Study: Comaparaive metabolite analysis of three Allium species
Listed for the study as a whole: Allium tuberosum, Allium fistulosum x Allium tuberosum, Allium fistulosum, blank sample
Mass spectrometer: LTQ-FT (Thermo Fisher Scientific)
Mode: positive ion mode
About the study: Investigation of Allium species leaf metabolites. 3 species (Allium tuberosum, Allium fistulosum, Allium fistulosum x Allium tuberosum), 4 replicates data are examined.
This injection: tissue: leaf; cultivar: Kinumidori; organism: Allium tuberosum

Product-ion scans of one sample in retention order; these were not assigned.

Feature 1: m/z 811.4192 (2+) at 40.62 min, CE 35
strong (>30%): 680.1607 736.2933 737.0078
medium (5-30%): 308.3148 665.7256 666.4907 681.0142 722.3986 723.0139 728.4141 738.0367 787.8302 788.5582 793.1320 794.0187 801.7567 994.4844 1065.5071 1066.4791 1164.5901 1165.5878 1166.4918 1221.5662 1222.5972
weak (<5%): 456.1403 538.3151 995.5346

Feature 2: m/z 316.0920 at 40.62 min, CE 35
strong (>30%): 250.1949 260.9853 271.7583 273.0978 274.9609 288.0505 296.2030 297.2845 306.3734
medium (5-30%): 107.0932 119.0980 132.9263 148.1943 149.0667 151.0728 177.9961 202.1361 207.8519 212.0495 215.8511 227.1647 237.2020 239.9140 243.2313 245.1553 246.1079 248.1938 259.0713 275.7988 279.0941 286.1014 294.9334 299.3253 300.1015 308.9340 314.0171

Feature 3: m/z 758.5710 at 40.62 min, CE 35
strong (>30%): 441.9412 518.0036 740.0868
medium (5-30%): 397.0650 427.4236 428.3760 429.0826 442.9348 443.9562 478.2654 496.2305 501.2078 502.2252 503.1558 515.8965 517.1223 586.3076
weak (<5%): 497.7094 533.9254 591.9730 646.1183

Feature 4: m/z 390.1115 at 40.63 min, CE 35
strong (>30%): 251.0396 308.1356 340.9657 346.9632 371.3393 372.2458 380.9847 381.6951
medium (5-30%): 121.1297 165.1471 261.0609 267.9658 277.2824 285.2229 298.6904 303.1026 316.8146 317.7451 319.0626 322.0415 331.3382 334.1720 335.1722 345.1366 346.1528 348.0914 349.0816 353.2744 354.2592 358.3124 361.0761 362.0374 366.2232 372.9690 375.0179 375.8956

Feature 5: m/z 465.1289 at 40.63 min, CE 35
strong (>30%): 423.7552 428.9952 446.3307 447.3029
medium (5-30%): 195.1766 208.7823 228.0298 239.1529 240.2798 275.2185 286.1136 293.7456 325.6651 334.9852 351.2213 353.1902 374.7728 378.8172 380.8751 385.2422 388.2317 390.3582 391.4003 393.7221 401.4103 404.2474 408.0323 415.3328 417.3771 418.9185 421.2415 441.3437 445.4195 450.8530 455.2874 456.1301

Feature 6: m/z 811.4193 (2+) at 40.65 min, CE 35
strong (>30%): 736.5992
medium (5-30%): 666.0190 679.7797 680.5429 722.6288 737.4995 788.1558 793.2398 1065.4586 1164.5729 1165.5764 1221.5725
weak (<5%): 727.7037 794.0917 802.0823 994.3864 1066.5461 1222.5408

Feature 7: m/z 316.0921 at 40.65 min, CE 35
strong (>30%): 260.9346 297.3162 298.1339
medium (5-30%): 93.1258 106.0467 135.0587 223.9594 234.0127 239.1693 250.1813 255.1811 257.0173 259.0482 273.1181 273.9603 274.8250 279.0163 281.0667 283.2336 287.7971 295.1205 303.9658
weak (<5%): 242.2966 271.3386 314.2493

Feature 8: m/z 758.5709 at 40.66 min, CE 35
strong (>30%): 442.0536 444.0385 516.0611 517.2076 518.0566 740.0955
medium (5-30%): 411.9481 413.3273 427.0188 428.8013 443.0285 478.2765 502.2984 558.3792 617.9066 710.3174 722.8564 726.2934 748.6561
weak (<5%): 281.2479 410.9937 496.5377 548.9811 559.0584

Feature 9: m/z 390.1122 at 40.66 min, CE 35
strong (>30%): 165.1604 284.2191 308.0272 348.9503 372.3508 374.9257
medium (5-30%): 119.0116 135.1135 151.1126 234.9075 248.1432 252.0834 280.0940 290.0787 296.3703 316.3121 321.2657 322.1648 323.1756 326.6783 327.3602 331.4015 334.0847 341.1855 343.2488 344.1945 345.7837 361.2962 362.2411 362.9779 364.1628 367.0077 369.1724 373.1632 376.1105 380.8538

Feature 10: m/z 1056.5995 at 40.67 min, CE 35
strong (>30%): 409.2733 741.6788 774.4891 778.6191 826.3423 853.8248 857.9042 859.8549 894.7384 909.7581 918.1583 964.2290 976.2484 1004.5374 1015.3417 1021.3452 1041.4836
medium (5-30%): 474.3035 496.3807 509.2297 516.2665 642.9129 737.2079 740.9016 792.0966 798.5551 813.6304 852.5381 856.3331 864.1647 872.8319 923.4226 1001.4229 1017.5549 1038.3452 1038.9473

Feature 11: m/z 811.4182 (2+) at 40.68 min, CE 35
strong (>30%): 680.1104 736.5878
medium (5-30%): 665.7477 666.4584 680.9741 722.5866 737.4531 788.1271 789.1181 793.0866 1065.4320 1164.5278 1165.5562 1222.6257
weak (<5%): 794.0248 994.4774 1066.4573 1221.5527

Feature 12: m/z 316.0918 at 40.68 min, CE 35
strong (>30%): 158.8953 261.0201 272.9915 275.0080 297.2061 298.2346
medium (5-30%): 112.1091 135.9661 142.9542 159.9872 177.0877 182.9296 201.2021 221.2559 227.7507 229.2058 236.2121 241.0857 242.0785 245.1128 259.2612 268.2731 269.2852 270.2523 273.8409 279.1381 280.1795 284.2138 285.1073 288.2148 292.7239 295.8287 301.3765 304.3398 307.7978 308.7599

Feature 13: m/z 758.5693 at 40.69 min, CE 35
strong (>30%): 443.9907 516.0156 517.0447 518.0141 740.1459
medium (5-30%): 413.0643 427.1483 428.0316 429.0811 441.9333 442.9868 478.3141 496.4271 501.9881
weak (<5%): 586.4077 620.5640 645.9767 695.3866

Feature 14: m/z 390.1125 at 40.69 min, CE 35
strong (>30%): 307.9555 371.1611
medium (5-30%): 136.0321 136.9569 151.0703 152.9538 164.1022 165.1837 178.2038 188.2274 228.1317 238.1674 245.2588 298.2649 327.3363 335.0181 341.2153 343.9302 345.2231 346.1332 347.2457 347.9565 353.3092 353.9748 357.3305 358.3181 361.2792 362.2430 367.0943 371.9505 373.4344 374.8435 377.9454 380.8499
weak (<5%): 239.9650 364.9806

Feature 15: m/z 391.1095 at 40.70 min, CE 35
strong (>30%): 135.0020 151.1350 191.0558 341.3407 372.2379 373.2504 375.0083
medium (5-30%): 120.9531 152.9409 160.9685 162.1178 164.0988 165.1832 167.0038 208.0935 257.2321 323.9975 332.3026 333.3591 334.0972 334.9586 339.1573 344.0976 348.3380 349.3239 350.2350 353.1294 355.1652 360.4347 362.8674 366.0881 369.3539 374.1978 376.0415 376.8878 387.0118

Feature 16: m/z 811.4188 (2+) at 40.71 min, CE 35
strong (>30%): 736.6105
medium (5-30%): 666.0231 679.8446 680.5407 722.6494 737.5477 788.1370 793.2101 1065.5787 1164.5245 1165.5708 1221.6367
weak (<5%): 789.2224 794.0624 801.6829

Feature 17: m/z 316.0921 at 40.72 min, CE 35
strong (>30%): 260.8651 273.1403 288.3535 297.8322
medium (5-30%): 132.9678 159.1431 165.2106 206.0881 217.2373 227.0578 242.1730 249.1189 257.1539 266.7250 270.2789 271.0952 274.1768 274.9712 279.0842 281.1774 285.2796 286.2646 287.3531 293.1244 294.2137 297.1412 302.2147 306.6813 307.9756
weak (<5%): 188.0003 289.1753

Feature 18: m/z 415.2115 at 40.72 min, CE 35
strong (>30%): 119.1030 295.0369
medium (5-30%): 127.1062 133.1387 246.9777 259.1241 277.1010 279.1819 368.7593 397.2834
weak (<5%): 117.1124 145.0786

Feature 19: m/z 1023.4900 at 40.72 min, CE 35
strong (>30%): 646.1715 779.0173 890.7563 978.5681
medium (5-30%): 650.3107 775.2508 790.2778 861.5225 880.2048 911.5883 963.4202 976.8839 988.0447 993.4282
weak (<5%): 745.2057 791.0775

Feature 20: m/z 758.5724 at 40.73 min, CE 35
strong (>30%): 429.1559 443.8722 516.0693 517.0817 518.0552 740.0919
medium (5-30%): 394.9132 397.2131 412.2290 426.9657 428.2529 431.0687 441.9450 443.0887 478.4495 496.3633 502.5853 536.8613 553.5099 586.5071 660.2333
weak (<5%): 497.8381 575.6290 744.3256

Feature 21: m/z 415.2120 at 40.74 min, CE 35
strong (>30%): 133.1537 277.0143 295.1258
medium (5-30%): 117.1060 126.9886 145.1373 151.1942 247.0440 259.0494 279.2712 368.7863 396.2505 397.2542
weak (<5%): 406.7240

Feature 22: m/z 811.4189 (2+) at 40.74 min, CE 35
strong (>30%): 680.0740 736.5919
medium (5-30%): 665.8182 666.5718 681.0363 722.6594 737.4578 788.1505 793.1719 801.6250 1065.5201 1164.5457 1165.4938 1221.6055
weak (<5%): 994.3628 1166.5872

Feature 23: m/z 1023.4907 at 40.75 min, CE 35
strong (>30%): 666.2139 681.3129 890.9664 993.4075 1005.5055
medium (5-30%): 298.8387 484.0429 520.2986 546.9122 567.3656 667.5996 679.0875 757.3820 766.5652 777.8748 778.8452 841.2646 873.4714 891.8713 995.3988

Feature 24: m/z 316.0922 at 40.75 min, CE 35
strong (>30%): 249.2939 261.0213 273.2139 297.7131 298.3663
medium (5-30%): 110.1077 135.0526 143.0276 177.2292 188.8308 196.7821 200.2083 208.0394 229.2113 255.1590 258.2934 268.8480 269.9213 271.1668 273.9413 274.9193 279.2362 282.1623 283.2235 287.1740 288.1685 291.1441 300.1557 302.2043 307.7288
weak (<5%): 134.1181 172.0411 184.9820 221.9272 253.7362 308.9636

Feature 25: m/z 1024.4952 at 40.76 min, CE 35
strong (>30%): 727.7526 778.0450 779.9380 809.9816 892.0497 930.5846 937.6829 962.4128 964.4886 971.4524 977.5651
medium (5-30%): 358.1445 400.1170 609.8052 688.0818 746.5204 790.4546 806.2229 852.3568 862.7952

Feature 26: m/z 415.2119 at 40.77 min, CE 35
strong (>30%): 119.1216 295.0178
medium (5-30%): 127.1710 133.1626 151.0978 247.1523 277.0417 279.1895 368.8972 397.2940
weak (<5%): 259.0229

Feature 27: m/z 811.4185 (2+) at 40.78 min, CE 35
strong (>30%): 680.1028 736.5924
medium (5-30%): 665.8035 680.9933 722.6121 727.8740 737.5464 788.1380 801.6003 1065.4865 1164.5526 1165.5771 1221.5668
weak (<5%): 666.4338 788.9568 793.1822 1222.6570

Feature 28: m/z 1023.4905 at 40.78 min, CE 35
strong (>30%): 790.1071 791.0138 870.5972 891.1295 958.9846 972.8948 1006.3359 1010.2771
medium (5-30%): 567.4976 734.5823 793.3140 890.1575 961.8319

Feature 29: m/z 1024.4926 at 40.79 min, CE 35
strong (>30%): 867.1469 892.0428 906.8257 1003.8546
medium (5-30%): 472.3076 610.0071 681.4205 707.8871 925.0410 988.1888
weak (<5%): 796.7119

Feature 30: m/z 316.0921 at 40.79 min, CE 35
strong (>30%): 260.0604 260.9325 272.8294 298.1692
medium (5-30%): 105.1297 111.1235 147.0232 177.1294 182.1879 189.2403 194.2267 217.1167 218.2728 229.9814 270.3094 279.1260 279.7518 284.1871 294.2937 300.2021 304.2903 306.6920 307.3244 308.1996 312.0732
weak (<5%): 200.1831 223.8736 228.1699 237.1877
